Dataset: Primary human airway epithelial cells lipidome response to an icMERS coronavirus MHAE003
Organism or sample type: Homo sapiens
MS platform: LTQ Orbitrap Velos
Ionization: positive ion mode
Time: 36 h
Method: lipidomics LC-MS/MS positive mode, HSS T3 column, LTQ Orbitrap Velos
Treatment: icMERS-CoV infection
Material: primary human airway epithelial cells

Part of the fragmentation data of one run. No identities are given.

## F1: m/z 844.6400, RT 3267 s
30-100%: [184.137, 659.843, 759.871, 786.875, 826.919]
5-30%: [506.504, 510.713, 573.612, 589.956, 602.785, 603.871, 657.823, 658.932, 661.787, 759.161, 772.675, 784.690, 785.877, 808.639, 813.065, 815.194, 827.868]

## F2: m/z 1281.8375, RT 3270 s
30-100%: [758.846, 1264.412]
5-30%: [379.326, 385.697, 463.957, 573.850, 666.056, 706.861, 759.802, 761.090, 783.934, 890.166, 946.315, 989.142, 991.038, 1022.130, 1026.146, 1038.285, 1078.155, 1138.252, 1230.464, 1250.206]

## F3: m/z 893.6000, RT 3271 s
30-100%: [861.891, 875.963]
5-30%: [552.915, 632.994, 633.854, 748.878, 760.896, 761.912, 762.957, 834.177, 835.054, 835.991]
0-5%: [291.298, 613.683, 627.891, 631.895, 808.972, 876.938]

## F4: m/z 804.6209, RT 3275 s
30-100%: [184.127, 619.830, 745.698]
5-30%: [397.482, 549.721, 605.791, 621.695, 746.876, 786.808, 787.782]
0-5%: [184.922, 663.807]

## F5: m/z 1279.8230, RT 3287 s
30-100%: [989.035]
5-30%: [292.265, 321.330, 363.747, 401.911, 405.467, 536.399, 621.523, 742.705, 753.938, 830.435, 869.212, 890.081, 960.886, 986.706, 988.043, 1037.119, 1102.499, 1172.928, 1241.905, 1256.779, 1262.412]

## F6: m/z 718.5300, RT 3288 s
30-100%: [184.197, 576.755]
5-30%: [185.174, 575.780, 577.767]

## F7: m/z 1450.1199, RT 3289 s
30-100%: [692.790, 758.772]
5-30%: [706.807, 772.843, 941.959, 1391.545]
0-5%: [691.884, 759.779]

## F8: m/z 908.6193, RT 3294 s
30-100%: [848.892, 890.224, 890.979]
5-30%: [199.069, 321.359, 345.320, 407.369, 570.520, 582.525, 672.783, 692.960, 718.916, 720.846, 728.972, 753.934, 773.042, 776.105, 780.166, 850.965, 877.139, 879.895, 891.673]

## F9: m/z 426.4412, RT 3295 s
30-100%: [407.779, 408.494, 409.410]
5-30%: [236.261, 268.223, 285.323, 301.238, 340.352, 364.433, 366.819, 367.678, 373.780, 378.777, 383.121, 398.486, 406.491]
0-5%: [164.134, 197.092, 244.273, 284.328, 369.349]

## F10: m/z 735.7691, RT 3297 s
30-100%: [184.073, 368.389, 369.393]
5-30%: [185.077]
0-5%: [186.078]

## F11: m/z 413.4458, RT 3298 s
30-100%: [369.319, 394.660]
5-30%: [263.274, 324.810, 342.678]
0-5%: [227.183, 302.316, 363.307, 377.777]

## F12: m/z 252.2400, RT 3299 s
30-100%: [140.184, 153.184, 195.228]
5-30%: [113.151, 181.034]
0-5%: [235.287]
